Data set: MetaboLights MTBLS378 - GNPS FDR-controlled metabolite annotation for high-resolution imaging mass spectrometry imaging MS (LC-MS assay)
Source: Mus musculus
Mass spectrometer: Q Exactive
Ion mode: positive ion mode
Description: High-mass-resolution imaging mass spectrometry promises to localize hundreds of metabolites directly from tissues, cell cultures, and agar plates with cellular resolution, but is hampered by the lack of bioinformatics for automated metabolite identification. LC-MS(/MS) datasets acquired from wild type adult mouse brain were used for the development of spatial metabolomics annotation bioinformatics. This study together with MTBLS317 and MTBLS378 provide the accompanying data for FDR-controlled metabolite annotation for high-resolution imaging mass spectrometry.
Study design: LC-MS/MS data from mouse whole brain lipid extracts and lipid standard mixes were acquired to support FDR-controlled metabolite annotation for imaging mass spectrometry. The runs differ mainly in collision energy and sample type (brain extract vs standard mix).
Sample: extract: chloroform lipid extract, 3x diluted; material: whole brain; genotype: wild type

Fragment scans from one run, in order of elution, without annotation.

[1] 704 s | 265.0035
85.1038 2
223.9779 3
241.9884 4
256.0033 69
265.0039 100

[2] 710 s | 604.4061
51.0800 2
71.9395 14
300.3321 3
385.8953 3
604.4052 100

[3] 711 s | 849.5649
162.0434 4
179.2290 4
184.0739 50
185.0774 7
195.9616 6
723.5612 8
813.5463 7
831.5464 10
849.5684 100

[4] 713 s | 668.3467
71.0065 2
166.9163 3
263.2043 2
336.0732 3
417.3086 3
427.2527 3
442.3229 3
473.7142 3
637.3077 18
668.3475 100

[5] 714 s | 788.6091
70.9029 6
132.0342 7
174.8367 6
184.0741 13
395.4813 7
440.7167 9
600.9722 8
644.0739 8
722.8115 8
788.6167 100

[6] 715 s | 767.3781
60.9339 2
85.0767 100
127.8355 2
130.1598 3
131.0818 80
131.1185 14
184.0736 4
542.7703 3
684.3713 13
723.5396 4

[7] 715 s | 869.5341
184.0741 37
217.9590 6
250.2733 7
301.2614 6
321.8941 9
415.9090 7
422.0703 7
506.9822 6
722.7046 10
869.5344 100

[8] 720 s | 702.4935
76.0377 3
184.0734 3
239.7444 3
350.3188 3
468.7160 3
545.3090 3
586.4205 3
604.5370 15
640.0712 3
702.4943 100

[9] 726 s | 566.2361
54.0182 2
103.0320 2
120.0471 2
508.2768 27
566.2338 100

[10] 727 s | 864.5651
85.1211 2
171.8593 2
184.0738 17
226.1531 2
317.8887 2
347.3643 2
439.7091 2
846.5352 7
856.8819 3
864.5531 100

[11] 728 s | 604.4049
184.0733 6
340.9105 5
358.2772 5
367.3380 6
385.3428 6
441.3233 8
524.4531 7
604.4026 100

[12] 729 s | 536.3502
121.1103 1
232.2205 1
299.0612 2
491.2938 24
503.1089 2
519.1370 5
536.3502 100

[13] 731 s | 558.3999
78.9369 5
128.0508 5
327.1445 6
383.2067 6
439.2660 6
467.3526 5
509.5825 5
513.3416 6
538.2905 5
558.4014 100

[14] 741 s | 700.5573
144.1732 3
184.0736 5
224.1113 3
700.5577 100

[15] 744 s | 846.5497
104.1079 2
184.0734 76
792.5132 2
794.5318 17
810.5352 10
812.5457 15
828.5370 25
846.5488 100

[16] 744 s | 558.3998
211.9761 7
222.1443 7
301.7426 7
340.1062 7
351.0338 7
383.2040 8
417.3362 100
450.2811 7
553.5115 8
558.4014 85

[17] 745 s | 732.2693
71.0328 20
71.0371 39
104.1077 27
506.3633 6
524.3727 6
613.2604 100
615.2590 50
649.2392 15
651.2333 30
723.5688 6

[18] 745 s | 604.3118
50.0417 1
155.1083 2
293.0249 2
543.5309 2
546.3531 26
604.3132 100

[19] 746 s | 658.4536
71.0824 31
71.0864 100
87.8672 9
183.0567 8
203.1847 9
246.0097 10

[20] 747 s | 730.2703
104.1076 13
524.3724 9
546.3527 3
611.2605 5
613.2597 100
649.2349 28

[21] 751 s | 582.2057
57.0357 2
62.9907 2
110.1313 2
169.0009 2
175.7890 2
223.0639 8
312.8742 2
371.1013 65
524.3721 29
582.2061 100

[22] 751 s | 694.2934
53.0175 5
57.9548 7
60.9473 6
104.1077 12
127.0520 6
184.0745 9
366.2715 8
396.0317 8
613.2598 100

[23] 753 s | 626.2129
371.1026 10
423.8292 5
563.1483 7
626.2145 100

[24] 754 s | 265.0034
131.9476 2
164.1281 2
220.8032 2
223.9770 3
241.9878 4
256.0030 65
265.0035 100

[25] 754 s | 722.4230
71.0668 56
120.0387 5
184.0730 19
283.8579 5
336.6730 6
509.7360 5
546.3529 22
577.2689 6
704.4023 5
722.4213 100

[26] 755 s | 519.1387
159.0652 15
167.0558 5
239.0956 5
281.0511 16
299.0619 100
359.0287 5
415.0367 16
442.3248 5
503.1076 76
519.1391 40

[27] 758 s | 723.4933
80.0110 56
87.0925 100
184.0744 88
201.1356 62
376.7946 78
719.8210 78

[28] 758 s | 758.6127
77.0373 3
184.0741 6
225.7666 3
542.7825 4
575.3257 4
639.2755 17
641.2760 11
677.2356 4
723.6303 5
758.6167 100

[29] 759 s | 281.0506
72.9772 10
110.0056 11
133.9965 11
150.1431 11
263.2361 12
264.2390 14
281.0516 100

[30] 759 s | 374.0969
71.0328 55
124.8788 4
244.0570 4
315.0322 5
358.0682 100
374.0997 35

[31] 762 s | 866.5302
65.0987 2
80.8750 2
113.0821 3
118.9605 3
184.0739 23
263.2971 3
270.7440 3
672.7305 3
723.6295 4
866.5306 100

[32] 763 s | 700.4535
115.0395 7
184.0741 6
206.9878 6
422.7681 7
700.4503 100

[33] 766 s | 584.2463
107.0499 2
157.0400 2
267.1612 2
279.1059 2
335.9778 2
337.3199 2
373.0989 2
526.2879 17
546.7101 2
584.2487 100

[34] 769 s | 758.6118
89.1082 2
184.0740 5
246.0487 2
338.4092 2
402.3396 35
436.7068 3
522.4733 3
723.5297 4
740.6080 11
758.6191 100

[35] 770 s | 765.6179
184.0732 75
220.0539 55
285.2624 54
319.2640 57
723.6908 100

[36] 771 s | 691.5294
57.0424 18
71.1047 64
83.9920 18
184.0750 27
271.2920 22
570.3044 22
577.5203 100
609.7287 20

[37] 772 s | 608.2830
91.9255 3
572.3066 100
602.5182 4
608.2809 52

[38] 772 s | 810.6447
184.0742 20
723.7037 4
810.6511 100

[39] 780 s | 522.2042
138.1447 4
139.9136 6
187.1522 5
224.7522 4
350.0977 5
421.0130 6
445.1203 49
522.2048 100

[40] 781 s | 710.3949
74.0972 32
106.0119 2
184.0743 9
235.0163 3
353.2309 3
356.9348 3
464.8413 3
609.2734 5
628.1403 3
710.3915 100

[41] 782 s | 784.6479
184.0738 12
209.1264 3
331.1672 3
357.3004 8
402.3561 4
428.3538 9
723.6947 3
746.3391 3
766.6349 33
784.6485 100

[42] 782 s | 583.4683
113.9426 4
538.4092 35
583.4688 100

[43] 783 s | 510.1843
73.9528 5
82.0804 4
182.0115 6
493.4108 34
510.1855 100

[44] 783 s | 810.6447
184.0737 16
210.8826 2
410.1921 2
428.3545 43
429.3585 3
438.8964 2
723.5943 2
792.6332 8
810.6474 100

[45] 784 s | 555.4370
71.9352 34
198.8633 30
236.1295 10
254.1398 23
366.2652 100
372.1044 9
478.3869 11
538.4089 33
548.8362 7
555.4371 13

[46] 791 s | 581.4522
247.0839 3
446.3510 4
482.4466 4
581.4543 100

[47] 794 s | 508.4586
55.0608 7
58.9767 7
71.0526 69
71.0568 26
367.3237 29
410.3904 38
490.3567 100

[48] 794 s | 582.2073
100.9142 63
373.0770 74
408.6740 71
447.1001 100

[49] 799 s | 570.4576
162.8181 4
216.8986 4
279.6936 3
283.8721 3
371.2286 7
502.5735 4
510.2903 12
553.4357 6
570.4583 100

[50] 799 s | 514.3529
74.0937 5
74.0973 36
186.8007 5
285.8445 6
359.7008 7
514.3544 100

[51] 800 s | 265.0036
61.4344 2
71.6341 10
73.1436 2
92.7936 2
121.4615 2
150.3077 3
241.9875 5
256.0032 65
265.0038 100

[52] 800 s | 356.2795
59.0464 6
134.9020 7
177.0920 12
181.9263 8
243.9795 8
249.1853 100
328.8881 8

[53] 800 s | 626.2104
335.7477 7
510.2912 63
626.2076 100

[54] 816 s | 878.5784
184.0733 87
307.0127 10
401.8929 9
545.2480 10
693.3641 12
723.6988 18
749.4285 100
805.4857 36

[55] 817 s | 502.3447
99.9188 3
130.8915 2
158.1123 2
204.0750 3
457.2860 50
502.3438 100

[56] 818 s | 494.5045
59.8562 6
72.4786 13
72.4824 12
85.5717 6
101.5306 5
118.5416 6
167.5839 6
278.3627 5
301.8796 7
494.5049 100

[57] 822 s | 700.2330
56.0752 3
99.0107 3
138.1237 3
359.8480 4
371.1023 24
400.2141 4
445.1213 6
471.7768 3
572.4516 4
700.2359 100

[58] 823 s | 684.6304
72.0504 32
74.0973 97
242.0144 6
403.7807 6
568.3852 6
684.6345 100

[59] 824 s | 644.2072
61.9506 5
371.1017 29
373.0992 23
447.1166 9
546.5212 9
626.4934 44
644.2087 100

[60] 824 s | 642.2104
88.9730 3
127.1404 2
151.8100 3
223.0647 15
355.0705 11
357.0707 4
371.1018 48
393.2586 3
445.1192 18
642.2122 100
